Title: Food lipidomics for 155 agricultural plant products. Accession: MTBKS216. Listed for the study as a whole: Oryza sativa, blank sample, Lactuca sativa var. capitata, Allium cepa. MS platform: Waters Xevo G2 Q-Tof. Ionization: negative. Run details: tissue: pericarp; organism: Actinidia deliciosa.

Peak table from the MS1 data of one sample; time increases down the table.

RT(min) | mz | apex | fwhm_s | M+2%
12.11 | 109.040 | 7.0e2 | 3 | -
12.12 | 100.931 | 1.1e3 | 2 | -
12.14 | 180.841 | 8.4e2 | 6 | -
12.25 | 109.041 | 6.3e2 | 2 | -
12.26 | 100.934 | 9.6e2 | 10 | -
12.26 | 671.458 | 7.4e2 | 2 | -
12.28 | 180.840 | 1.1e3 | 2 | -
12.29 | 178.842 | 1.9e3 | 64 | -
12.31 | 299.201 | 6.7e2 | 11 | -
12.33 | 176.844 | 1.5e3 | 29 | -
12.36 | 109.036 | 9.2e2 | 1 | -
12.39 | 180.838 | 7.3e2 | 2 | -
12.40 | 158.976 | 8.0e2 | 9 | -
12.40 | 109.042 | 7.5e2 | 3 | -
12.44 | 158.974 | 6.8e2 | 2 | -
12.45 | 1203.097 | 6.3e2 | 3 | -
12.46 | 1202.098 | 7.8e2 | 8 | 42
12.53 | 146.962 | 6.1e2 | 3 | -
12.55 | 158.976 | 9.1e2 | 4 | -
12.68 | 109.039 | 7.2e2 | 5 | -
12.69 | 180.838 | 9.7e2 | 5 | -
12.73 | 146.967 | 6.5e2 | 3 | -
12.73 | 219.842 | 5.9e2 | 3 | -
12.76 | 109.037 | 7.3e2 | 2 | -
12.76 | 100.933 | 6.8e2 | 8 | -
12.77 | 191.020 | 7.1e2 | 4 | -
12.81 | 180.841 | 1.1e3 | 9 | -
12.81 | 219.848 | 7.9e2 | 4 | -
12.85 | 191.020 | 6.8e2 | 4 | -
12.89 | 133.013 | 6.1e2 | 1 | -
12.90 | 221.844 | 6.0e2 | 2 | -
13.01 | 178.842 | 2.1e3 | 50 | -
13.03 | 320.719 | 9.2e2 | 2 | -
13.07 | 176.843 | 1.5e3 | 18 | -
13.14 | 174.954 | 6.2e2 | 2 | -
13.22 | 180.841 | 8.0e2 | 7 | -
13.36 | 180.838 | 1.2e3 | 2 | -
13.41 | 180.840 | 9.3e2 | 5 | -
13.42 | 176.844 | 1.3e3 | 6 | -
13.48 | 180.839 | 7.8e2 | 5 | -
13.48 | 322.715 | 6.0e2 | 3 | -
13.49 | 180.842 | 8.2e2 | 5 | -
13.59 | 180.840 | 7.7e2 | 8 | -
13.61 | 191.021 | 1.5e3 | 3 | -
13.68 | 176.843 | 1.0e3 | 14 | -
13.80 | 111.011 | 7.8e2 | 1 | -
13.84 | 180.840 | 7.2e2 | 5 | -
13.85 | 111.009 | 5.8e2 | 3 | -
13.86 | 176.843 | 1.0e3 | 6 | -
13.89 | 109.040 | 8.3e2 | 1 | -
13.93 | 180.840 | 9.4e2 | 8 | -
14.01 | 180.838 | 7.0e2 | 3 | -
14.10 | 176.842 | 7.0e2 | 3 | -
14.14 | 180.842 | 6.2e2 | 2 | -
14.15 | 109.041 | 7.2e2 | 2 | -
14.23 | 191.019 | 1.3e3 | 18 | -
14.29 | 219.844 | 6.1e2 | 4 | -
14.33 | 191.021 | 8.2e2 | 2 | -
